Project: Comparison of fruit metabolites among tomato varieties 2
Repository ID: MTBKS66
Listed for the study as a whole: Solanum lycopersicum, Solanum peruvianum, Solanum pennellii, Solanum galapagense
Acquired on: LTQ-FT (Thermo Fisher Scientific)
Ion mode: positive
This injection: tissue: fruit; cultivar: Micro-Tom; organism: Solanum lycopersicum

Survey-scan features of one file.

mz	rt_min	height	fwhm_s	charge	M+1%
304.249	19.22	8.4e4	8	-	-
394.097	19.29	3.9e5	10	-	-
634.802	19.29	3.4e5	8	2	63
812.448	19.32	3.5e5	8	1	44
644.815	19.35	1.3e6	8	2	62
832.477	19.35	7.5e5	8	1	44
219.150	19.35	3.4e5	8	-	-
653.330	19.35	1.6e5	8	-	-
563.790	19.35	1.3e5	8	-	-
235.181	19.42	3.6e5	52	-	-
635.794	19.45	1.0e5	7	-	-
457.158	19.48	2.3e5	19	1	19
832.364	19.51	6.2e5	8	2	76
1270.555	19.51	3.6e5	11	-	-
394.098	19.51	3.5e5	8	-	-
847.400	19.51	1.2e5	9	-	-
1270.628	19.54	7.5e6	8	1	97
1271.130	19.54	5.4e6	8	2	133
635.811	19.54	2.3e6	13	2	64
814.466	19.54	2.2e6	13	1	50
847.419	19.54	8.1e5	9	3	120
1271.570	19.54	7.3e5	11	-	-
554.784	19.54	2.7e5	13	2	45
142.098	19.54	1.3e5	9	-	-
1271.888	19.54	1.3e5	9	-	-
1271.450	19.54	9.4e4	8	-	-
652.411	19.57	2.3e5	13	1	54
644.325	19.57	2.0e5	8	2	43
1271.669	19.57	8.1e4	13	-	-
580.163	19.67	2.5e5	10	1	19
567.174	19.67	1.5e5	8	-	-
610.289	19.70	8.8e4	35	-	-
235.181	19.73	3.3e5	10	-	-
727.210	19.80	1.0e6	8	1	30
235.181	19.80	3.3e5	31	1	14
534.785	19.80	1.5e5	8	-	-
533.261	19.80	1.4e5	17	1	14
612.413	19.80	9.1e4	6	-	-
473.203	19.87	1.6e5	10	-	-
525.779	19.90	1.1e5	7	-	-
523.139	19.93	4.4e5	8	1	17
599.198	19.96	3.1e6	8	1	26
599.186	19.96	4.2e5	8	1	25
1197.396	19.96	9.5e4	8	-	-
533.777	20.01	5.5e5	7	2	42
610.398	20.01	3.3e5	7	-	-
1066.552	20.01	1.1e5	7	-	-
611.161	20.10	1.0e7	9	1	22
1221.336	20.10	3.8e5	9	1	61
611.182	20.13	1.5e5	12	1	27
1050.563	20.16	1.6e5	9	1	59
525.781	20.16	1.5e5	9	2	50
597.184	20.19	2.8e5	7	1	25
202.090	20.19	2.3e5	7	-	-
533.261	20.21	3.0e5	7	1	18
202.090	20.21	2.3e5	8	-	-
540.766	20.21	1.1e5	5	2	52
235.181	20.27	3.3e5	7	-	-
347.171	20.27	1.2e5	8	-	-
235.181	20.33	3.3e5	19	-	-
884.848	20.36	2.0e5	7	-	-
884.598	20.36	2.0e5	7	2	78
884.347	20.36	1.0e5	7	1	80
473.203	20.42	4.0e5	9	1	19
923.872	20.45	3.0e5	8	-	-
923.622	20.45	2.5e5	8	2	96
924.373	20.45	1.2e5	8	-	-
380.033	20.48	1.1e5	84	-	-
435.130	20.51	1.8e5	9	1	22
235.181	20.58	3.5e5	15	1	14
561.772	20.58	2.3e5	7	2	53
666.387	20.58	1.8e5	7	-	-
1122.539	20.58	1.2e5	7	1	58
373.144	20.61	3.3e5	7	-	-
554.782	20.67	1.4e6	7	2	56
652.408	20.67	1.2e6	7	1	36
1108.562	20.67	1.1e6	7	1	61
554.772	20.67	2.0e5	7	2	48
563.296	20.67	1.8e5	7	2	54
457.157	20.67	1.7e5	7	1	19
473.756	20.67	8.3e4	7	2	60
451.124	20.75	9.0e5	9	1	21
535.203	20.75	3.2e5	7	1	24
451.118	20.75	1.5e5	7	1	18
901.243	20.75	9.1e4	7	-	-
435.129	20.84	3.2e5	9	1	14
235.181	20.90	3.4e5	37	1	13
561.772	20.97	5.9e5	7	2	56
666.387	20.97	5.5e5	7	1	32
1122.540	20.97	4.7e5	7	1	57
457.157	20.97	9.1e4	9	-	-
561.762	20.97	8.9e4	7	2	60
235.181	21.00	3.4e5	9	-	-
685.201	21.03	2.5e5	7	1	29
909.619	21.06	4.8e5	7	-	-
909.370	21.06	3.7e5	7	2	97
465.104	21.06	2.8e5	9	1	17
841.356	21.06	2.4e5	10	1	42
910.121	21.06	2.3e5	7	-	-
909.120	21.06	1.7e5	7	-	-
595.167	21.11	4.1e6	8	1	28
595.156	21.11	6.7e5	8	1	23
1189.339	21.11	1.1e5	7	-	-
1024.411	21.23	1.6e5	8	-	-
1024.160	21.23	1.4e5	6	2	108
625.179	21.23	1.3e5	8	-	-
235.181	21.26	3.7e5	27	1	14
378.036	21.26	3.7e5	163	-	-
949.265	21.30	1.6e5	8	-	-
951.483	21.44	2.3e5	8	1	48
505.135	21.44	9.7e4	10	-	-
1329.639	21.44	9.5e4	11	1	56
1050.552	21.51	2.1e5	8	1	48
551.104	21.54	1.7e5	7	1	22
204.105	21.59	3.7e5	10	1	9
245.132	21.62	1.9e5	7	1	13
567.171	21.65	7.1e5	7	1	26
567.162	21.65	1.1e5	7	1	27
378.035	21.68	3.8e5	22	-	-
380.033	21.68	1.1e5	56	-	-
889.242	21.71	2.1e5	8	1	38
507.151	21.71	8.7e4	10	-	-
235.181	21.82	3.4e5	8	-	-
1010.155	21.85	9.9e4	5	-	-
1032.541	21.91	2.0e5	7	1	54
516.773	21.91	1.2e5	5	2	40
576.390	21.91	1.2e5	9	1	32
235.181	21.93	3.6e5	34	1	14
537.124	21.96	5.5e5	8	1	27
537.116	21.96	9.8e4	8	1	28
433.114	22.02	1.6e5	7	-	-
1064.568	22.02	8.0e4	7	-	-
1092.563	22.05	2.2e5	7	1	52
546.784	22.05	2.1e5	7	2	50
636.412	22.05	1.6e5	7	1	27
378.035	22.11	3.7e5	14	-	-
1034.559	22.25	2.3e6	7	1	58
517.782	22.25	1.6e6	7	2	55
578.407	22.25	1.5e6	7	1	36
526.296	22.25	3.6e5	7	2	47
457.157	22.25	2.3e5	7	-	-
517.773	22.25	2.3e5	7	2	48
872.509	22.25	8.9e4	9	-	-
416.354	22.25	8.5e4	7	-	-
740.463	22.25	8.3e4	7	-	-
436.756	22.25	8.2e4	10	-	-
435.124	22.36	2.2e5	9	1	24
435.129	22.39	1.5e6	9	1	24
869.255	22.39	2.0e5	7	1	38
378.036	22.42	4.0e5	58	-	-
235.181	22.42	3.7e5	35	-	-
776.960	22.42	8.9e4	7	-	-
785.767	22.42	8.4e4	9	-	-
765.557	22.45	2.8e5	9	-	-
765.757	22.45	2.5e5	7	-	-
683.186	22.45	2.1e5	7	1	33
956.693	22.45	2.0e5	9	2	58
765.357	22.45	2.0e5	9	-	-
956.443	22.45	1.7e5	7	2	95
765.958	22.45	1.5e5	7	-	-
765.157	22.45	1.2e5	9	1	61
834.384	22.48	2.5e5	9	1	8
834.584	22.48	1.9e5	7	-	-
834.184	22.48	1.6e5	7	-	-
834.785	22.48	1.6e5	7	-	-
1042.727	22.48	9.9e4	7	-	-
142.098	22.48	9.5e4	23	-	-
235.181	22.57	3.4e5	9	-	-
808.968	22.60	1.5e5	9	-	-
809.168	22.60	9.3e4	9	-	-
808.768	22.63	1.6e5	9	-	-
808.567	22.63	1.3e5	9	1	13
1010.710	22.63	8.5e4	9	-	-
465.140	22.66	2.1e5	8	1	18
449.203	22.66	8.5e4	10	-	-
235.180	22.79	3.1e5	8	1	17
380.033	22.83	1.1e5	83	-	-
235.181	22.89	3.9e5	21	1	14
847.230	22.89	1.0e5	8	1	40
513.197	22.89	8.6e4	8	-	-
376.039	22.96	4.1e5	219	1	15
609.282	22.96	3.8e5	181	1	32
810.919	22.99	1.8e5	182	-	-
1048.572	23.02	1.6e5	7	1	56
524.789	23.02	1.0e5	7	2	55
592.421	23.02	1.0e5	7	-	-
457.208	23.05	2.2e5	9	1	21
235.181	23.08	3.7e5	9	-	-
810.418	23.11	1.9e5	181	-	-
378.037	23.14	4.0e5	14	1	15
235.181	23.14	3.8e5	18	-	-
1092.742	23.23	5.0e5	16	-	-
1093.258	23.26	5.6e6	11	2	72
1093.011	23.26	3.7e6	9	2	151
1092.982	23.26	1.3e6	9	1	20
1093.228	23.26	1.2e6	9	1	13
1092.764	23.26	1.1e6	9	-	-
1093.475	23.26	7.6e5	9	-	-
1093.723	23.26	5.3e5	11	-	-
1092.705	23.26	1.7e5	10	2	188
1456.695	23.26	1.6e5	9	3	313
1456.909	23.26	1.5e5	7	3	156
142.098	23.26	1.0e5	26	-	-
1093.443	23.28	2.6e5	5	-	-
1093.045	23.28	1.3e5	9	2	97
235.181	23.31	3.6e5	19	-	-
376.041	23.31	2.8e5	14	-	-
609.290	23.31	2.4e5	17	1	31
1202.053	23.31	2.4e5	5	-	-
435.133	23.34	7.5e5	5	1	22
810.933	23.34	1.3e5	19	-	-
1107.503	23.37	1.3e6	7	2	71
1107.254	23.37	9.9e5	7	2	129
435.130	23.40	6.9e5	10	1	24
435.124	23.40	1.1e5	12	1	23
679.300	23.46	5.2e5	7	1	35
235.181	23.46	3.7e5	15	-	-
827.263	23.48	6.6e5	8	1	39
457.208	23.51	2.8e5	8	1	22
521.130	23.54	1.8e6	10	1	23
521.121	23.54	2.4e5	10	1	26
1041.257	23.54	8.7e4	7	-	-
1164.041	23.60	1.1e5	7	-	-
235.181	23.63	3.6e5	12	-	-
343.169	23.69	1.2e5	7	-	-
551.140	23.78	3.8e5	11	1	25
521.129	23.87	1.1e5	12	1	27
677.282	23.91	8.9e4	8	-	-
235.180	24.01	3.8e5	56	-	-
811.266	24.28	1.3e5	8	1	33
235.181	24.31	3.6e5	12	1	15
376.039	24.66	3.9e5	8	1	17
235.180	24.70	3.6e5	14	-	-
235.180	24.80	3.7e5	19	-	-
224.186	25.06	1.7e5	11	1	10
207.159	25.06	1.0e5	11	-	-
807.345	25.18	1.1e5	8	1	45
235.180	25.25	3.6e5	27	1	15
443.228	25.25	9.0e4	10	1	23
235.181	25.73	3.3e5	19	-	-
235.180	25.94	3.8e5	63	-	-
380.032	26.04	1.3e5	143	-	-
235.181	26.07	3.4e5	9	-	-
289.071	26.10	1.7e5	9	1	15
235.180	26.47	3.6e5	18	1	16
380.032	26.74	1.2e5	37	-	-
235.180	26.77	3.7e5	22	-	-
235.181	26.84	3.5e5	8	-	-
235.180	27.08	3.5e5	12	1	16
380.032	27.22	1.3e5	27	-	-
235.180	27.32	3.6e5	39	1	1
380.032	27.87	1.3e5	77	-	-
235.180	27.94	3.6e5	21	-	-
235.180	28.18	3.6e5	21	1	1
273.071	28.27	2.1e5	6	1	6
273.075	28.32	5.4e6	9	1	13
273.076	28.43	1.0e6	7	1	15
235.180	28.54	3.6e5	11	1	15
235.180	28.64	3.6e5	25	-	-
380.032	28.94	1.3e5	41	-	-
244.191	29.20	1.1e5	7	-	-
235.180	29.23	3.7e5	40	-	-
235.180	29.50	4.0e5	20	1	14
550.314	29.53	9.6e4	12	1	22
343.053	29.69	2.5e5	9	-	-
235.180	29.78	3.9e5	16	1	2
235.181	30.09	3.5e5	8	-	-
235.180	30.29	3.9e5	32	-	-
316.285	30.39	2.0e5	7	-	-
235.180	30.78	3.9e5	21	1	13
376.039	30.90	4.3e5	8	1	15
376.039	31.03	4.1e5	8	-	-
376.038	31.16	4.4e5	581	-	-
235.180	31.16	4.1e5	55	-	-
318.300	31.48	1.8e6	8	1	8
319.304	31.48	3.1e5	7	-	-
376.039	31.57	3.9e5	12	-	-
380.033	31.82	1.1e5	8	1	17
235.180	32.08	4.0e5	21	1	14
376.039	32.15	4.2e5	8	-	-
235.181	32.15	3.9e5	10	-	-
235.181	32.28	3.6e5	6	-	-
235.180	32.38	4.0e5	12	-	-
376.039	32.44	4.2e5	14	1	2
235.180	32.51	4.0e5	12	1	14
235.181	32.80	3.8e5	7	-	-
235.180	32.86	3.9e5	18	-	-
228.196	32.91	8.0e4	14	-	-
376.038	33.09	4.4e5	43	1	1
235.181	33.09	4.2e5	27	-	-
235.181	33.46	3.9e5	7	-	-
376.038	33.70	4.3e5	73	-	-
235.181	33.70	4.0e5	7	-	-
235.181	33.80	4.1e5	44	-	-
387.179	34.01	8.5e4	7	-	-
327.337	34.07	1.2e5	8	1	19
266.233	34.10	4.4e5	18	-	-
387.180	34.10	2.4e5	8	1	22
249.206	34.12	3.9e5	12	1	13
266.233	34.15	4.1e5	10	1	11
378.036	34.21	3.8e5	12	-	-
235.181	34.23	3.7e5	17	-	-
235.180	34.32	3.7e5	21	-	-
253.082	34.45	3.7e5	10	1	6
253.085	34.48	7.7e6	12	1	16
505.164	34.48	1.5e6	8	1	33
294.112	34.51	9.5e4	12	-	-
253.086	34.62	1.2e6	6	1	26
378.036	34.70	4.0e5	8	-	-
235.181	34.75	4.2e5	18	1	14
235.181	34.89	3.9e5	9	1	15
235.181	34.98	4.3e5	17	1	13
378.035	35.16	4.4e5	25	-	-
235.181	35.31	4.3e5	22	-	-
380.033	35.31	1.2e5	9	-	-
235.181	35.61	4.5e5	30	1	11
235.181	35.71	3.8e5	7	1	13
235.181	35.98	4.5e5	29	1	11
781.559	36.21	1.2e5	408	-	-
327.009	36.27	1.0e5	11	1	10
327.009	36.32	8.4e4	11	1	13
378.035	36.35	4.6e5	80	-	-
235.181	36.52	4.6e5	14	-	-
780.556	36.61	2.4e5	426	-	-
268.155	36.72	3.7e5	12	1	12
268.155	36.78	3.5e5	7	1	13
235.181	36.81	4.3e5	7	1	15
235.181	36.98	4.1e5	10	1	14
235.181	37.09	4.9e5	25	1	12
478.293	37.11	7.7e5	9	1	21
235.181	37.34	5.1e5	44	-	-
235.181	37.58	4.7e5	9	1	15
235.181	37.75	4.7e5	7	-	-
478.294	37.81	2.0e5	10	1	22
415.212	38.03	5.5e5	10	1	18
432.239	38.03	1.7e5	12	1	22
846.446	38.03	1.5e5	10	1	45
792.242	38.03	1.1e5	14	1	28
1023.490	38.03	1.0e5	14	1	59
790.246	38.03	1.0e5	14	1	38
235.181	38.12	4.9e5	9	-	-
235.181	38.27	4.7e5	9	-	-
235.181	38.57	4.9e5	7	-	-
782.571	38.60	5.2e5	467	-	-
235.181	38.68	5.4e5	43	1	13
520.340	38.79	1.2e6	12	1	24
520.332	38.81	1.5e5	12	1	23
235.181	38.84	4.9e5	6	-	-
380.034	38.97	1.3e5	14	-	-
235.181	39.00	4.9e5	7	-	-
235.181	39.14	5.1e5	9	-	-
235.181	39.23	5.2e5	23	1	15
235.181	39.35	5.7e5	16	1	14
783.575	39.38	2.4e5	463	-	-
235.181	39.64	6.1e5	10	-	-
520.341	39.66	6.0e5	13	1	24
520.333	39.66	8.1e4	14	1	24
235.181	39.74	5.7e5	18	-	-
379.039	39.74	8.4e4	33	-	-
454.294	39.94	4.5e5	12	1	23
235.181	40.02	5.8e5	43	-	-
235.181	40.35	5.5e5	16	-	-
236.184	40.56	8.4e4	12	-	-
236.184	40.76	8.1e4	9	-	-
235.181	41.00	6.1e5	31	-	-
380.034	41.08	1.3e5	7	-	-
235.181	41.20	5.7e5	12	-	-
540.614	41.23	1.1e5	774	-	-
338.342	41.29	9.6e4	47	1	23
235.181	41.35	5.9e5	14	1	14
338.343	41.41	8.8e4	5	1	25
338.342	41.50	1.1e5	21	1	19
338.343	41.55	9.1e4	9	1	23
236.184	41.79	8.7e4	11	-	-
338.342	41.88	8.8e4	20	-	-
235.181	41.91	6.3e5	20	1	1
540.948	41.97	9.3e4	677	-	-
377.043	42.00	8.1e4	8	-	-
236.184	42.06	8.7e4	40	-	-
377.042	42.06	8.6e4	10	-	-
235.181	42.29	5.7e5	10	-	-
235.181	42.36	6.4e5	29	-	-
235.181	42.55	6.4e5	21	1	13
379.039	42.71	8.7e4	178	1	10
235.181	42.80	6.0e5	7	-	-
496.341	42.97	6.9e5	20	1	24
496.333	42.97	1.1e5	20	1	20
235.181	42.99	6.5e5	22	-	-
235.181	43.08	5.9e5	5	-	-
236.184	43.23	8.7e4	22	-	-
235.181	43.38	6.8e5	24	-	-
235.181	43.51	5.8e5	8	-	-
377.042	43.51	9.2e4	10	-	-
235.181	43.60	6.6e5	17	1	15
379.039	43.73	9.1e4	53	-	-
235.181	43.98	7.3e5	53	1	14
379.039	43.98	9.3e4	105	-	-
377.042	43.98	9.1e4	36	-	-
235.181	44.14	6.3e5	9	-	-
380.033	44.17	1.9e5	452	-	-
